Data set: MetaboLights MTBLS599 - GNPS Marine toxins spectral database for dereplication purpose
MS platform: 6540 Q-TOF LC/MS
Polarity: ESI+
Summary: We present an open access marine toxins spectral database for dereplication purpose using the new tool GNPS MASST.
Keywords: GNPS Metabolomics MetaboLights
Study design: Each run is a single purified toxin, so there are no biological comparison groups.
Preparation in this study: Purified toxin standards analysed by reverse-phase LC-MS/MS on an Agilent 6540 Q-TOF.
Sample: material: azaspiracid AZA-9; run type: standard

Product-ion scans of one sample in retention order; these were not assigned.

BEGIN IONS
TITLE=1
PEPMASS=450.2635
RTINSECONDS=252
62.928 999
64.927 545
67.054 384
70.065 790
73.028 451
77.038 521
87.043 373
88.075 328
89.059 694
91.053 380
END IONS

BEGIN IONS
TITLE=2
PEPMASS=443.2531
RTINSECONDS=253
62.928 999
64.927 494
67.053 299
69.070 319
70.064 599
73.028 330
81.070 345
88.075 404
89.059 765
91.053 330
END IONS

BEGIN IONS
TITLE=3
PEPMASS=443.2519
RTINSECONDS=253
62.928 999
64.926 496
67.054 316
70.065 479
73.028 216
77.038 352
87.043 308
88.075 274
89.059 600
91.054 248
END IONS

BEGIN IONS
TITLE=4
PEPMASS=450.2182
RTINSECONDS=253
62.922 999
64.921 455
70.058 451
73.021 292
77.030 360
79.046 248
87.035 250
88.066 264
89.050 634
91.044 258
END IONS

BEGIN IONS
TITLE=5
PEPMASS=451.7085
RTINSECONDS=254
62.928 999
64.927 491
67.054 227
70.065 470
77.038 315
79.054 300
87.043 245
88.075 218
89.059 686
91.053 222
END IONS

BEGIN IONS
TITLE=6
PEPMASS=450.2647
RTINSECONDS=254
62.929 999
64.927 373
70.065 388
73.028 280
77.038 394
79.054 213
81.069 231
87.043 254
89.059 652
91.053 276
END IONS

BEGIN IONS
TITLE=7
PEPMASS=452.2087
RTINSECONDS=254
62.929 999
64.927 411
67.054 378
70.065 504
73.028 330
77.038 414
81.069 269
87.043 304
89.059 723
91.053 264
END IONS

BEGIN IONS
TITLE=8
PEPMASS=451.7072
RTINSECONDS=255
62.929 999
64.927 466
67.054 421
70.065 493
73.028 262
77.038 419
79.054 234
87.044 293
89.059 660
91.054 238
END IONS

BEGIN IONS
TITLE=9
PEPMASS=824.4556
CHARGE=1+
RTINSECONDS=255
81.033 242
125.058 364
194.153 306
326.246 322
344.256 601
362.267 705
654.359 317
788.433 418
806.445 946
824.455 999
END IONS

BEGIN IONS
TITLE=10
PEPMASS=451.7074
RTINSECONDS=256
62.928 999
64.927 436
67.054 346
70.065 437
73.028 332
77.038 472
79.054 282
81.069 276
89.059 801
362.267 349
END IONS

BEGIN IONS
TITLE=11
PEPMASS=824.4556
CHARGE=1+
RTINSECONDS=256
125.059 219
154.122 415
326.249 186
344.257 581
362.267 746
654.359 279
672.374 263
788.436 228
806.442 833
824.456 999
END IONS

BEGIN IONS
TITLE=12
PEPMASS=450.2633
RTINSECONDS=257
62.929 999
64.927 419
67.054 346
70.065 411
73.028 292
77.038 398
81.069 271
89.059 760
91.054 330
362.267 322
END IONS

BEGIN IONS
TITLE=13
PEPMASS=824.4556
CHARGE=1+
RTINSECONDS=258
81.033 294
126.127 253
194.153 307
326.247 239
344.256 579
362.265 901
654.362 467
806.443 999
807.443 291
824.455 799
END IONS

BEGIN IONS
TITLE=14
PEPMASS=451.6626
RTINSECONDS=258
62.923 999
64.921 380
67.047 208
70.058 364
73.021 219
77.031 321
81.061 261
87.036 223
89.051 611
91.045 226
END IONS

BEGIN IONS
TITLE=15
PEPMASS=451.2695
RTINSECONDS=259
62.929 999
64.926 443
67.053 389
70.064 236
77.038 332
79.054 228
87.044 374
89.059 862
91.054 293
107.084 229
END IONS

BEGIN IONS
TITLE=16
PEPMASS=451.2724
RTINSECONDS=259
62.928 999
64.926 350
67.054 301
70.065 338
73.028 252
77.038 348
81.069 222
87.043 232
89.059 753
91.054 254
END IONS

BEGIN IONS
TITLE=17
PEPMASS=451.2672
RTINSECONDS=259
62.928 999
64.927 432
67.054 260
70.065 255
73.028 235
77.038 366
81.070 212
87.043 291
89.059 655
91.054 271
END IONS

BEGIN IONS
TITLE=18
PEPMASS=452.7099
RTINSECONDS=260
62.928 999
64.927 565
67.053 352
69.069 310
70.065 433
71.048 290
73.028 323
77.038 361
87.043 415
89.059 863
END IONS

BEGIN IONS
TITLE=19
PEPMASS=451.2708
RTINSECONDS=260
62.929 999
64.927 431
67.054 349
70.065 314
73.028 309
77.038 270
81.069 263
87.043 235
89.059 678
91.053 257
END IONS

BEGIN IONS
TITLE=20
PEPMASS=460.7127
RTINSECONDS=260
62.928 999
64.927 493
67.054 244
70.065 325
73.028 202
77.038 373
87.043 370
89.059 745
91.054 239
93.069 257
END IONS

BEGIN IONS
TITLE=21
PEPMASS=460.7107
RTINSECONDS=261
62.928 999
64.927 391
67.054 220
70.064 357
71.049 220
73.028 282
77.038 386
79.054 235
89.059 747
91.053 280
END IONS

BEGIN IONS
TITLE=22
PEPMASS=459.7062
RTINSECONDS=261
62.928 999
64.926 358
67.053 265
70.064 322
73.028 285
77.038 312
79.053 208
81.069 201
87.043 240
89.059 795
END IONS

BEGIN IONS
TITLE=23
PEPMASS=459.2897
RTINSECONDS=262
62.928 999
64.927 403
67.054 316
70.065 341
71.049 256
77.038 351
81.069 313
89.059 955
91.054 270
133.085 263
END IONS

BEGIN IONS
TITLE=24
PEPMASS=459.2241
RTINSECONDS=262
62.923 999
64.920 402
67.047 346
70.058 303
73.020 256
77.031 465
81.061 280
89.050 713
91.045 265
133.072 225
END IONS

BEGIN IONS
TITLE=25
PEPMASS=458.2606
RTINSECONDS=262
62.928 999
64.927 444
69.069 216
70.064 327
77.038 306
81.069 245
87.043 278
89.059 680
91.053 246
133.085 224
END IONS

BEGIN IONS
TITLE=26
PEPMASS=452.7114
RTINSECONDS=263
62.928 999
64.927 419
67.054 266
70.065 423
73.028 231
77.038 307
79.054 237
89.059 751
91.053 265
133.085 254
END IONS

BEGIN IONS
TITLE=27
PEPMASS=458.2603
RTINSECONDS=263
62.929 999
64.927 370
67.054 304
70.065 355
73.028 307
77.038 318
81.070 241
87.043 276
89.059 733
91.053 243
END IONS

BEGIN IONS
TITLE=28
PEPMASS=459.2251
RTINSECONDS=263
62.922 999
64.920 450
67.047 300
70.058 290
73.021 259
77.031 357
81.061 306
87.036 245
89.051 855
91.045 257
END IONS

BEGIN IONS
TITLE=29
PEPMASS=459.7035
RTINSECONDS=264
62.928 999
64.926 479
67.054 300
70.065 266
73.028 281
77.038 313
81.069 205
87.043 236
89.059 744
91.054 270
END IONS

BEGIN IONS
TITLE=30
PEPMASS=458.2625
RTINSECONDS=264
62.929 999
64.926 438
67.053 307
70.064 283
73.028 314
77.038 286
79.054 266
81.069 282
87.044 304
89.059 671
END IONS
